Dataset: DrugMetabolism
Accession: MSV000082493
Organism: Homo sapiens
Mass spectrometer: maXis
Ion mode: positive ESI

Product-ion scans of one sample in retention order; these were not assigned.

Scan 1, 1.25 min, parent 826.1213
188.0681(20) / 189.0695(7) / 205.0994(31) / 206.1027(5) / 323.0078(4) / 622.0296(100) /
623.0379(12) / 624.0375(7) / 644.0176(8) / 764.0077(5)

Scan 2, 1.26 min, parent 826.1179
188.0745(7) / 205.0978(41) / 416.9749(3) / 477.9906(4) / 622.0285(100) / 623.0395(18) /
644.0104(6) / 803.0016(4)

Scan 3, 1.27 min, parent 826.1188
188.0713(15) / 203.0517(4) / 205.0986(27) / 206.0985(4) / 249.0673(4) / 622.0273(100) /
623.0316(17) / 624.0366(4)

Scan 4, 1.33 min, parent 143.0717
89.9361(31) / 97.9638(60) / 131.9818(25) / 143.0719(100)

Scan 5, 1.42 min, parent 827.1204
188.0716(28) / 189.0759(4) / 205.0985(32) / 622.0286(100) / 623.0427(12) / 644.0193(4)

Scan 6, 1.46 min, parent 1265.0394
241.0553(12) / 249.0534(9) / 644.0090(100) / 853.7852(8) / 854.3340(8) / 858.8065(8) /
991.0181(8) / 1010.8844(12) / 1028.9575(8) / 1087.6552(8)

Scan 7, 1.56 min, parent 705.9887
202.8977(4) / 367.6627(4) / 408.0045(5) / 456.9838(4) / 602.0177(6) / 643.8926(6) /
644.0148(100) / 645.0209(25) / 646.0004(4) / 705.9797(23)

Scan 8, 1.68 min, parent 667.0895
316.9449(11) / 385.9526(9) / 415.9666(16) / 477.9862(9) / 598.6450(11) / 607.9402(9) /
608.0444(11) / 622.0267(100) / 622.0935(11) / 623.0399(24)

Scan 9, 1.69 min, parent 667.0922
275.0713(9) / 290.9107(8) / 311.0363(9) / 371.0406(14) / 417.9762(7) / 580.8794(9) /
611.6173(8) / 622.0286(100) / 622.2599(9) / 623.0248(18)

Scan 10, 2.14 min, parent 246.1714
80.9465(12) / 85.0265(13) / 179.9841(9) / 187.1009(14) / 188.0636(9) / 217.0730(6) /
220.0944(8) / 246.1722(100)

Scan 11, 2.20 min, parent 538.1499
151.0981(43) / 168.1000(13) / 180.0455(11) / 181.0420(9) / 195.0205(9) / 198.0586(100) /
199.0619(12) / 314.9371(10) / 489.0340(10) / 535.8143(10)

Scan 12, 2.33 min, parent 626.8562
289.9334(11) / 379.0314(8) / 478.9761(10) / 540.9954(10) / 608.2077(9) / 622.0349(11) /
623.0329(88) / 624.0345(100) / 625.0239(15) / 626.8624(11)
